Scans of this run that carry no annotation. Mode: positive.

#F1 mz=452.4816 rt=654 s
452.4817 100%
376.3763 11%
270.0415 9%
261.1437 8%
405.9760 8%
449.3786 8%
236.1522 7%
450.4083 4%

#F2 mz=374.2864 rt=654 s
374.2885 100%
355.3482 21%
276.1926 14%
318.2039 14%
321.0992 12%
372.2862 12%

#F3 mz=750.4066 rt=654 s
709.3782 100%
711.3817 49%
710.3812 45%
712.3826 13%
747.5999 11%
748.6002 10%
746.5840 9%
734.5931 7%
484.3654 5%
486.3742 5%
485.3737 4%
748.5587 4%
493.3972 3%
474.3821 3%
500.3888 3%
184.0758 2%
273.1669 2%
735.5858 2%
512.3687 2%
568.3674 2%
489.3978 2%
492.2360 2%

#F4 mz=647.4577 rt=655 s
647.4537 100%
644.6227 18%
441.2929 17%
347.1849 13%
221.1130 10%
243.1722 10%
293.1768 8%
644.4216 8%
283.2639 7%
563.3738 7%
597.5208 7%
284.2697 7%
378.9860 7%
388.2678 6%
551.5029 6%
592.4191 6%
644.2702 6%
385.2276 6%
570.5455 5%
645.4927 5%
403.2262 5%
209.1858 5%

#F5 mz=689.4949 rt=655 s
689.4930 100%
575.4993 66%
577.3596 44%
578.3773 28%
579.4008 24%
687.4839 21%
577.5165 18%
253.1263 17%
576.5092 15%
641.4183 14%
685.7379 14%
686.4244 13%
337.2634 11%
572.4573 11%
499.4278 11%
317.1788 10%
687.6416 9%
591.3577 9%
592.5361 9%
267.1698 9%
687.4061 8%
336.1409 8%

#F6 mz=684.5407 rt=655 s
239.0538 100%
240.0557 20%
295.1124 17%
297.1782 9%
221.0433 9%
355.0726 8%
569.3891 8%
433.2318 8%
402.2375 8%
439.3960 7%
177.0229 7%
203.2108 6%
280.2557 6%
429.0777 6%
575.4852 6%
405.2090 6%
494.5345 6%
287.1442 6%
495.2689 6%
682.5284 6%
211.0671 6%
365.2308 6%

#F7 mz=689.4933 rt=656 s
689.4962 100%
575.5063 15%
239.2427 12%
577.3712 12%
576.5058 9%
686.4371 9%
577.5020 7%
578.3694 6%
625.3850 5%
230.1680 5%
263.2438 4%
581.8622 4%
221.0503 4%
203.1771 4%
573.4497 4%
227.1332 4%
523.4775 4%
239.0498 3%
405.2655 3%
275.2323 3%
475.3817 3%
633.5031 3%

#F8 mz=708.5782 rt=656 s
708.5810 100%
446.3475 29%
236.1440 17%
472.3611 14%
498.3972 14%
706.5303 12%
378.3304 12%
470.3448 12%
377.3142 11%
428.3427 10%
447.3538 10%
706.4622 10%
597.4680 9%
225.1664 9%
653.5054 8%
474.3771 8%
663.5723 7%
705.5703 7%
208.1150 7%
480.3614 7%
298.2622 7%
355.0815 7%

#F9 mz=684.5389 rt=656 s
239.0555 100%
563.5011 25%
222.0512 25%
295.1248 23%
257.0668 23%
195.0629 22%
241.0688 22%
609.4061 21%
576.5240 21%
221.0485 21%
177.0549 19%
273.1822 19%
213.1021 18%
337.2741 17%
647.0707 16%
280.2711 15%
275.2605 15%
252.1317 14%
371.2682 13%
497.2611 13%
179.0297 13%
266.2401 12%

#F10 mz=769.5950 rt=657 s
769.5975 100%
278.1394 37%
391.2833 28%
474.3889 20%
735.5995 18%
766.6423 17%
513.3570 15%
207.1382 13%
195.0043 13%
424.2690 13%
682.5096 12%
294.1318 12%
489.3598 11%
597.4857 11%
396.2030 11%
334.2025 10%
452.3347 10%
323.1293 10%
304.1117 10%
512.3671 10%
683.5085 10%
517.3469 9%

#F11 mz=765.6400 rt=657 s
762.6171 100%
763.6237 61%
761.6122 46%
499.3854 23%
500.3854 20%
491.3680 17%
498.3788 17%
575.5010 12%
236.1540 10%
467.3644 10%
765.6467 10%
322.1317 9%
278.1421 7%
237.1502 7%
734.5804 7%
735.5822 7%
474.3788 6%
762.4940 6%
501.3957 6%
250.1501 5%
341.1474 5%
513.3625 5%

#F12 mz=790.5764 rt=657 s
790.5851 100%
787.5826 51%
788.6051 41%
786.5702 33%
731.5365 17%
493.3889 14%
370.2372 13%
481.3650 12%
760.6016 12%
501.3906 12%
770.6401 12%
339.2828 11%
282.2772 11%
736.6393 11%
632.2180 11%
575.3718 11%
412.2391 10%
786.6604 10%
703.5289 10%
190.9992 10%
518.3848 10%
623.5040 10%

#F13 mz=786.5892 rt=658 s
786.5835 100%
184.0794 36%
696.5295 24%
185.0778 24%
697.5322 22%
783.5773 17%
337.1438 15%
695.5258 15%
784.5646 14%
531.4004 13%
336.1443 9%
287.2002 9%
201.1718 8%
708.5339 8%
674.4731 8%
201.1164 7%
282.1017 7%
710.5696 7%
692.4957 7%
503.3407 7%
562.3417 7%
784.6183 7%

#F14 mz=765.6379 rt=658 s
762.6184 100%
761.6135 50%
763.6256 46%
491.3740 30%
499.3823 25%
498.3807 23%
500.3846 23%
474.3749 11%
765.6332 11%
501.3965 10%
195.0970 8%
734.6032 8%
467.3744 7%
237.1545 7%
481.3731 7%
502.4041 6%
424.2710 6%
236.1525 6%
762.6970 6%
763.8387 6%
236.1680 6%
763.5288 5%

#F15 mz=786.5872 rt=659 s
786.5820 100%
697.5369 14%
184.0721 13%
695.5222 8%
784.5689 7%
784.6001 7%
674.4602 5%
531.3971 5%
696.5219 4%
645.5083 4%
698.6526 4%
493.3956 4%
305.2050 3%
239.1505 3%
440.1680 3%
532.3973 3%
672.5939 3%
657.5485 3%
339.2816 3%
675.4300 3%
323.2149 3%
784.1008 3%

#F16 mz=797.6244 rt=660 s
795.6089 100%
797.6272 85%
515.3895 21%
233.1746 19%
578.5303 19%
519.4124 18%
743.4429 18%
603.5369 18%
718.4913 17%
184.0780 17%
601.5017 17%
599.4985 17%
736.6279 15%
623.4926 15%
519.2090 13%
680.6348 13%
619.4724 13%
706.5288 13%
737.5165 13%
793.5723 12%
286.1868 12%
484.4037 12%

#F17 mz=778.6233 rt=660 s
184.0733 100%
762.6221 25%
336.1419 17%
775.6237 16%
502.4052 11%
597.4836 11%
290.1412 11%
695.5206 11%
763.6176 10%
247.1511 9%
764.6263 9%
776.6222 9%
575.4980 8%
613.5020 7%
758.5885 6%
774.6054 6%
225.0362 6%
410.2179 5%
374.0872 5%
355.0690 5%
299.0605 5%
371.0932 5%

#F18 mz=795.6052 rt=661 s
795.6109 100%
793.5852 15%
791.5739 12%
577.4931 11%
792.5552 11%
625.4920 10%
519.3920 10%
501.4047 10%
323.2279 9%
491.3474 9%
793.4910 9%
517.3900 8%
513.3520 8%
518.4095 7%
736.5833 7%
489.3170 7%
575.5020 7%
710.5103 7%
528.3301 7%
730.5820 7%
719.6963 6%
515.3717 6%

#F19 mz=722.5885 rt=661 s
722.5869 100%
484.3777 13%
498.3802 13%
460.3613 13%
480.3632 12%
236.1475 10%
461.3665 10%
457.3938 10%
720.5751 9%
720.6324 9%
195.1295 9%
660.5551 9%
438.3718 8%
431.0858 8%
577.2433 8%
606.5551 8%
500.3835 7%
665.0173 7%
203.1267 7%
499.3958 7%
683.4044 7%
601.5176 7%

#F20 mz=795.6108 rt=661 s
795.6115 100%
541.3951 16%
776.6509 15%
792.5494 13%
793.4804 11%
179.0364 10%
513.3563 10%
624.5024 10%
761.6205 9%
195.0976 9%
626.5255 9%
766.5354 9%
501.4031 8%
503.3945 8%
603.5554 8%
495.4060 8%
549.3153 8%
297.1335 8%
309.2994 8%
339.2925 8%
287.1765 7%
345.2598 7%

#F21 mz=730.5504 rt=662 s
599.4982 100%
474.3726 76%
643.4870 64%
498.3827 62%
472.2428 61%
471.3431 58%
363.1802 50%
497.2965 45%
333.2030 45%
263.2343 44%
728.4551 39%
231.1430 38%
499.7612 38%
449.2991 37%
496.3590 37%
456.3826 37%
613.4597 33%
603.4795 32%
170.9955 32%
338.1485 31%
657.4791 31%
612.5043 30%

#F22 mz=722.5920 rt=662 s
722.5861 100%
460.3608 38%
720.5757 32%
498.3857 17%
676.5831 16%
286.1463 15%
260.1243 14%
203.1238 11%
189.0886 11%
480.3773 11%
563.4077 11%
685.4240 11%
431.2958 10%
294.1409 10%
415.3361 10%
675.4700 10%
720.6422 10%
661.4358 9%
562.4111 9%
707.0786 9%
204.1208 9%
194.1044 9%

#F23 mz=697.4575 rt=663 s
639.4960 100%
640.4938 44%
598.4803 41%
597.4879 39%
575.4951 38%
576.5057 27%
577.5169 23%
226.1945 20%
646.3865 18%
441.3842 17%
680.6243 15%
432.3228 15%
424.4512 15%
239.2398 15%
337.2799 14%
599.5020 14%
695.5874 13%
365.2878 12%
366.2949 12%
575.4384 12%
433.3414 12%
629.5816 12%

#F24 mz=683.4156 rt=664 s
683.4189 100%
239.0551 36%
613.4794 21%
614.4835 13%
257.0681 9%
607.3741 8%
241.0667 8%
551.3256 7%
615.4900 7%
495.2609 7%
422.4312 7%
681.4653 7%
197.0678 6%
221.0471 6%
195.0784 5%
357.3398 5%
662.4235 5%
355.1199 5%
314.1391 5%
240.0542 5%
552.3351 5%
609.4183 4%

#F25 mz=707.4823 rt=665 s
639.4897 100%
446.3491 49%
640.4997 47%
447.3460 43%
474.3765 24%
498.3715 23%
705.5109 21%
428.3329 20%
480.3743 20%
641.4851 19%
431.8849 19%
413.2536 17%
575.5137 17%
371.7335 16%
641.5536 16%
241.0795 14%
385.2390 14%
381.0367 13%
563.5115 13%
326.2953 13%
339.2889 13%
343.0087 13%

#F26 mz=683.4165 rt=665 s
683.4199 100%
613.4830 47%
239.0505 41%
551.3343 40%
614.4715 18%
241.0682 16%
495.2572 16%
607.3769 16%
257.0620 15%
301.1830 14%
323.1938 13%
563.5046 13%
497.2706 12%
283.2600 11%
211.0543 10%
564.5054 10%
608.3861 10%
662.2284 10%
429.2953 10%
313.1284 9%
385.3062 9%
416.1337 9%

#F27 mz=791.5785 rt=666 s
791.5797 100%
491.3823 44%
493.3990 30%
789.5608 23%
757.5132 22%
253.2244 21%
731.5274 21%
578.4029 19%
281.0940 19%
599.5143 18%
787.5950 16%
548.3916 16%
789.0046 15%
237.0689 15%
218.1347 15%
357.0659 14%
650.4108 14%
269.2306 13%
513.3952 12%
736.6220 12%
694.4832 11%
615.4150 10%

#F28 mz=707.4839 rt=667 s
639.4893 100%
705.5235 66%
640.4908 55%
446.3501 36%
471.3479 33%
480.3703 22%
474.3810 18%
597.5109 17%
705.6195 16%
641.4993 15%
705.4691 15%
704.5513 14%
261.2133 13%
287.2072 13%
369.1585 12%
575.5018 12%
470.3444 11%
370.3122 11%
704.6248 11%
473.3680 10%
472.3517 10%
434.2843 10%

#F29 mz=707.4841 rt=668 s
639.4969 100%
446.3507 44%
640.4932 32%
705.5322 22%
576.5070 21%
304.1534 20%
462.2906 20%
498.3755 19%
323.1636 14%
267.0981 14%
640.5325 13%
316.2050 13%
333.1806 13%
421.3026 11%
322.1605 11%
696.4738 10%
641.4943 10%
282.2697 10%
355.0566 10%
435.2914 10%
236.1482 9%
563.3694 9%

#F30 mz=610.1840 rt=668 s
355.0691 100%
239.0936 65%
285.0081 56%
356.0712 54%
299.0605 50%
266.9966 28%
300.0639 25%
400.9818 24%
281.0520 24%
418.9912 21%
357.0645 21%
221.0842 15%
268.9822 13%
344.9746 12%
373.0767 11%
415.0331 11%
240.0939 10%
269.9775 10%
419.9991 10%
286.0123 10%
420.9948 8%
401.9865 8%

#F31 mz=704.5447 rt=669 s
304.1529 100%
322.1662 95%
286.1387 78%
434.2910 68%
350.1646 53%
323.1651 45%
446.3493 44%
639.4973 44%
435.2942 41%
462.2890 37%
704.5453 37%
463.2842 33%
355.0715 27%
245.1246 23%
702.5909 21%
640.5079 19%
364.2849 19%
546.3965 18%
665.4138 18%
465.0570 18%
176.1083 17%
702.3843 17%

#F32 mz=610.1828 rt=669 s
355.0698 100%
299.0611 45%
285.0096 43%
239.0952 38%
356.0692 35%
418.9941 23%
357.0648 18%
267.0006 17%
400.9869 17%
281.0529 13%
286.0103 13%
303.0193 11%
300.0614 11%
221.0842 10%
373.0828 10%
344.9760 9%
419.9954 9%
415.0345 8%
240.0943 8%
287.0060 7%
301.0609 6%
326.9628 6%

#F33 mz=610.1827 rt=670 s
355.0701 100%
299.0608 55%
239.0939 42%
285.0101 36%
356.0712 28%
418.9944 19%
300.0616 18%
281.0516 15%
400.9802 15%
357.0667 13%
266.9981 12%
221.0844 11%
415.0358 8%
303.0205 8%
240.0971 8%
301.0632 8%
373.0796 7%
420.9953 7%
419.9910 6%
344.9741 6%
268.9829 6%
359.0253 6%

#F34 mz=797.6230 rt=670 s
797.6278 100%
795.5905 26%
281.0500 16%
192.9941 16%
665.4415 14%
766.6424 14%
224.1363 14%
578.5225 13%
541.3902 13%
627.5341 13%
515.3702 13%
575.4990 13%
310.1602 12%
494.3919 12%
563.5018 11%
517.3864 11%
795.7241 11%
345.1981 11%
688.4223 11%
543.3549 11%
389.2606 11%
317.1749 11%

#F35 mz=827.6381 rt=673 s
827.6351 100%
825.6224 28%
544.4031 26%
759.5740 25%
240.1128 21%
672.4301 21%
654.5095 20%
482.3829 19%
773.5997 19%
571.3948 18%
825.6852 17%
449.2047 14%
531.4261 14%
575.5177 13%
253.1358 13%
825.5414 13%
301.2107 12%
676.9065 12%
766.5959 12%
669.5236 12%
551.4309 11%
603.4968 10%

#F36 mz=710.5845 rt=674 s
708.5779 100%
710.5924 66%
433.3105 47%
446.3394 26%
498.3870 22%
472.3649 17%
377.3249 15%
474.3752 15%
434.3105 12%
671.6517 11%
576.5095 11%
639.4906 11%
578.5122 11%
591.5233 10%
601.5214 10%
470.3443 9%
597.4697 9%
201.1635 9%
529.1857 9%
599.4996 9%
471.3431 8%
352.1638 8%

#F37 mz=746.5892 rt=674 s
746.5866 100%
484.3610 50%
498.3766 47%
657.4988 30%
281.1838 26%
486.3697 23%
377.3330 20%
433.3088 19%
743.5609 18%
485.3651 16%
670.5355 14%
476.3185 14%
743.6609 13%
422.3700 13%
742.6125 12%
455.3341 12%
466.3568 12%
296.9426 11%
447.2949 11%
235.2441 11%
622.9067 10%
480.3611 10%

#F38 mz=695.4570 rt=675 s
597.4864 100%
575.4998 87%
576.5062 47%
239.2408 45%
598.4846 39%
577.5068 35%
439.2220 29%
335.2545 20%
296.2915 20%
381.3186 18%
271.2137 18%
619.3968 18%
415.3178 17%
437.3375 17%
364.2941 17%
564.5160 17%
317.3234 17%
381.2560 17%
264.1864 16%
695.4612 15%
548.3756 15%
432.3307 15%

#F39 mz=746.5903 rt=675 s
746.5891 100%
484.3676 46%
485.3696 18%
498.3734 17%
743.5909 15%
333.2094 13%
491.3678 12%
657.4661 11%
699.5453 11%
744.5591 10%
320.1765 10%
712.6462 10%
497.3676 9%
480.3661 9%
433.3088 9%
392.2778 8%
692.0568 8%
713.6953 8%
474.3619 8%
599.5093 8%
273.2436 8%
379.3412 8%

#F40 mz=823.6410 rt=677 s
823.6414 100%
356.1507 15%
689.6054 14%
758.5894 14%
796.5446 14%
756.4796 13%
342.3022 13%
505.3784 13%
417.2498 11%
325.2739 11%
522.3874 11%
279.1194 11%
340.2894 11%
520.4020 11%
601.5099 11%
387.1668 11%
503.4101 10%
568.4884 10%
504.4000 10%
819.5829 9%
521.4561 9%
739.4991 9%

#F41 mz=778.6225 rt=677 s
184.0739 100%
695.5236 57%
775.6378 27%
762.6223 25%
776.5977 17%
776.6354 16%
721.4946 16%
693.5032 13%
774.6183 13%
502.4046 12%
299.0597 11%
343.0254 11%
763.6370 11%
355.0750 10%
206.0252 10%
691.4865 10%
415.2907 9%
652.4448 9%
693.9924 9%
708.5421 9%
265.1762 8%
634.4235 8%

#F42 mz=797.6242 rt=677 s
797.6290 100%
795.5671 26%
502.4066 21%
552.2838 21%
466.3433 18%
713.7271 16%
795.6479 15%
515.3221 15%
249.9555 15%
511.1808 15%
696.5270 14%
782.6423 14%
475.2906 13%
692.9791 13%
632.3943 12%
453.2433 12%
693.5209 12%
710.4869 11%
723.4637 11%
600.9524 11%
795.6868 11%
249.0771 10%

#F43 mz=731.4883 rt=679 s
686.4334 100%
687.4365 52%
551.3364 43%
474.3758 39%
472.3611 37%
498.3791 35%
688.4477 28%
456.3611 24%
607.3971 22%
236.1506 21%
643.4966 21%
689.4426 19%
335.2177 19%
495.2694 17%
473.3833 14%
319.2188 14%
647.4277 13%
471.3579 11%
470.3376 11%
648.4084 11%
452.3418 11%
419.2411 11%

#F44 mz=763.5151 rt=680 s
760.6066 100%
761.6084 76%
498.3785 53%
499.3851 24%
500.3953 18%
236.1537 11%
551.3257 10%
502.4140 9%
480.3688 8%
607.3761 6%
663.4452 6%
552.3312 5%
664.3082 5%
483.3834 4%
682.3453 4%
608.3781 4%
666.3046 3%
673.5322 3%
237.1517 3%
621.4934 3%
665.3494 3%
247.1804 3%

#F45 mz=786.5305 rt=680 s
551.3263 100%
607.3817 75%
495.2649 55%
608.3892 44%
696.5256 28%
184.0722 28%
496.2720 27%
552.3289 25%
663.4526 24%
664.4681 15%
784.5925 15%
783.5961 10%
697.5274 9%
505.3532 9%
553.3459 9%
758.5593 9%
729.3313 8%
601.4809 8%
287.1727 8%
782.6323 7%
613.4786 7%
351.2556 7%

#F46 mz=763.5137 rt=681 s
760.6044 100%
761.6141 63%
498.3786 46%
499.3812 37%
664.3168 12%
480.3689 11%
236.1488 11%
551.3315 7%
500.3864 6%
759.5814 6%
761.5494 6%
672.5186 6%
665.3111 5%
664.4543 4%
552.3311 4%
759.7969 4%
761.7134 4%
734.5988 4%
505.3406 4%
719.3843 3%
497.3576 3%
673.5281 3%

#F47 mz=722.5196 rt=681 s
551.3251 100%
685.4324 84%
607.3893 72%
495.2630 63%
552.3310 39%
608.3918 26%
496.2667 20%
663.4498 19%
664.4526 9%
553.3318 8%
686.4445 8%
439.1998 7%
609.3838 6%
440.2040 4%
497.2740 2%
685.5430 2%
663.5668 2%
607.5050 2%
665.4750 2%
703.4377 2%
685.7291 1%
684.4477 1%

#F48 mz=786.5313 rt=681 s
607.3869 100%
551.3251 71%
495.2644 36%
552.3252 24%
663.4481 23%
184.0747 17%
608.3931 15%
695.5215 14%
609.3845 13%
327.0843 10%
496.2725 10%
664.4747 10%
697.5389 8%
185.0980 7%
551.4494 6%
507.3914 5%
701.5734 5%
699.5490 5%
496.3836 5%
184.1180 5%
723.5610 5%
551.4974 4%

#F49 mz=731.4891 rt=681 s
687.4424 100%
686.4401 82%
474.3820 35%
551.3198 29%
647.4198 20%
621.4802 18%
456.3670 15%
608.3882 14%
607.3926 14%
498.3730 13%
472.3880 11%
685.4493 11%
496.2619 11%
643.4878 10%
691.9625 10%
301.2060 9%
236.1475 9%
688.4429 9%
452.3390 7%
200.1245 7%
410.3521 7%
473.3723 7%

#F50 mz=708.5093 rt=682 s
607.3913 100%
495.2624 79%
552.3317 74%
551.3274 72%
608.3990 56%
663.4473 55%
446.3535 51%
496.2592 27%
664.4449 22%
553.3281 17%
236.1555 14%
497.2779 13%
575.5190 13%
688.4420 13%
362.0148 13%
687.4483 12%
474.3634 11%
498.3936 11%
665.4888 11%
551.4609 11%
704.3555 10%
609.4240 9%

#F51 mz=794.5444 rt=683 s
607.3862 100%
551.3270 51%
663.4564 39%
495.2666 38%
552.3320 34%
553.3314 29%
608.4021 21%
496.2610 16%
665.4471 15%
609.3969 15%
664.4586 13%
595.3613 13%
791.3490 11%
293.1769 10%
221.1073 9%
597.4704 9%
558.4673 8%
223.8459 8%
349.3004 8%
685.4384 8%
693.9747 8%
736.4796 8%

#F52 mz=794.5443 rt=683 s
607.3890 100%
551.3339 70%
663.4541 49%
552.3281 39%
608.3964 38%
495.2656 22%
794.5386 13%
685.4429 10%
665.4920 9%
665.4500 8%
496.2629 8%
478.3085 8%
236.1463 8%
515.3817 7%
664.4751 7%
552.3728 7%
572.3391 6%
577.3960 6%
791.5928 6%
737.5850 6%
731.4419 6%
757.6355 6%

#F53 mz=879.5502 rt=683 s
217.1037 100%
218.1048 18%
576.4008 12%
217.1427 11%
703.7202 8%
503.3320 7%
216.1647 6%
313.2786 6%
649.4682 6%
219.1110 5%
805.6166 5%
677.6627 5%
794.4175 5%
359.1836 5%
875.6500 4%
200.0896 4%
587.4634 4%
666.5212 4%
734.5819 4%
667.4827 4%
607.3624 4%
877.5730 4%

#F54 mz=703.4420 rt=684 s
685.4329 100%
686.4344 24%
355.0667 10%
318.1584 10%
677.4529 9%
552.3452 8%
687.4549 8%
701.6683 8%
495.2602 8%
429.0882 8%
360.0193 7%
223.0640 6%
449.2022 6%
643.5496 6%
603.5135 6%
619.3919 6%
235.1810 5%
575.4961 5%
472.3605 5%
350.1605 5%
607.3875 5%
579.3596 5%

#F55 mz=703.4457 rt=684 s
685.4290 100%
687.4405 47%
686.4554 37%
350.1618 31%
299.0758 27%
355.0781 25%
495.2609 19%
701.5441 18%
649.4446 17%
701.3802 17%
341.2005 17%
323.1781 16%
646.5479 15%
372.1156 14%
448.2328 14%
564.4601 13%
359.0148 13%
304.0138 12%
311.2956 11%
668.9585 11%
287.0036 11%
342.0151 11%

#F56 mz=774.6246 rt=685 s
774.6165 100%
355.0704 46%
772.6033 36%
549.0129 25%
356.0669 24%
300.0609 23%
664.4821 21%
554.3553 19%
534.9672 18%
684.5703 16%
425.3338 15%
478.1819 14%
493.3774 14%
550.0233 14%
751.0132 13%
715.6519 13%
415.3155 12%
537.9603 12%
415.0278 12%
551.3283 12%
641.0316 12%
467.2785 11%

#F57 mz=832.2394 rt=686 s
355.0706 100%
299.0592 65%
239.0968 44%
359.0237 42%
356.0742 39%
419.0016 30%
225.0441 28%
303.0251 27%
415.0357 25%
342.0201 23%
417.0349 22%
341.0194 21%
221.0891 19%
357.0701 19%
430.0795 19%
235.0159 19%
360.0263 18%
740.4155 16%
828.5433 15%
829.6302 15%
359.0555 15%
601.5529 14%

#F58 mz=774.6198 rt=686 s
774.6276 100%
772.6050 29%
495.2701 17%
299.0590 16%
309.1497 14%
758.5883 14%
717.4398 13%
687.5161 12%
756.2900 11%
623.0128 10%
356.0774 9%
231.1980 9%
323.3238 9%
771.5476 8%
663.4512 8%
496.2726 8%
359.0412 8%
551.0868 8%
687.4379 8%
770.5778 7%
355.0707 7%
508.5185 7%

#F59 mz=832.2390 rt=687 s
355.0681 100%
299.0651 91%
356.0668 76%
239.0963 64%
415.0406 44%
240.0950 43%
416.0355 40%
225.0412 39%
301.0593 33%
359.0247 27%
418.9908 26%
400.9855 25%
489.0531 23%
341.0202 23%
491.0512 23%
361.0392 22%
417.0296 19%
281.0491 19%
829.1782 19%
373.0815 18%
431.0909 17%
600.5001 17%

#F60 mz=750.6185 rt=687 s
750.6222 100%
734.5844 48%
748.5947 31%
474.3745 28%
735.5990 21%
236.1534 15%
747.6018 14%
484.3583 13%
496.3743 13%
551.3270 12%
549.3611 11%
181.1162 9%
498.3865 9%
746.5914 9%
747.5001 8%
475.3811 8%
399.1841 7%
394.3575 7%
417.0993 7%
607.4114 7%
478.3516 6%
494.3526 6%

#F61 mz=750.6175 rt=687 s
750.6215 100%
734.5934 69%
748.5997 39%
735.5924 27%
746.5807 16%
498.3717 15%
474.3766 14%
747.5928 13%
488.3953 13%
485.3686 12%
496.3735 11%
484.3695 8%
468.3707 8%
475.3752 8%
184.0729 7%
486.3725 7%
703.4451 7%
732.5675 6%
578.5026 6%
619.4634 5%
649.4771 5%
484.0121 5%

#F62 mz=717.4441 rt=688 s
717.4456 100%
509.2850 23%
461.1955 22%
225.2151 21%
182.1912 21%
699.6544 20%
597.5085 18%
271.2104 17%
600.4971 17%
714.5237 16%
601.4709 16%
715.6974 16%
234.1189 16%
437.2072 15%
702.1907 15%
462.2265 14%
438.3187 14%
458.4913 13%
364.2884 13%
275.1894 13%
486.2159 13%
603.0127 13%

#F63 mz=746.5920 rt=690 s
746.5931 100%
484.3614 35%
498.3879 21%
743.5109 21%
486.3747 20%
742.5090 18%
744.5742 13%
469.2280 12%
488.2934 11%
488.3766 11%
218.1416 11%
482.3545 11%
710.4921 11%
462.3037 10%
496.3733 10%
607.3902 10%
645.1702 10%
474.3837 9%
658.5096 9%
732.5745 9%
616.5215 9%
470.3709 9%

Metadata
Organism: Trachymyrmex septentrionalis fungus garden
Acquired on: maXis
This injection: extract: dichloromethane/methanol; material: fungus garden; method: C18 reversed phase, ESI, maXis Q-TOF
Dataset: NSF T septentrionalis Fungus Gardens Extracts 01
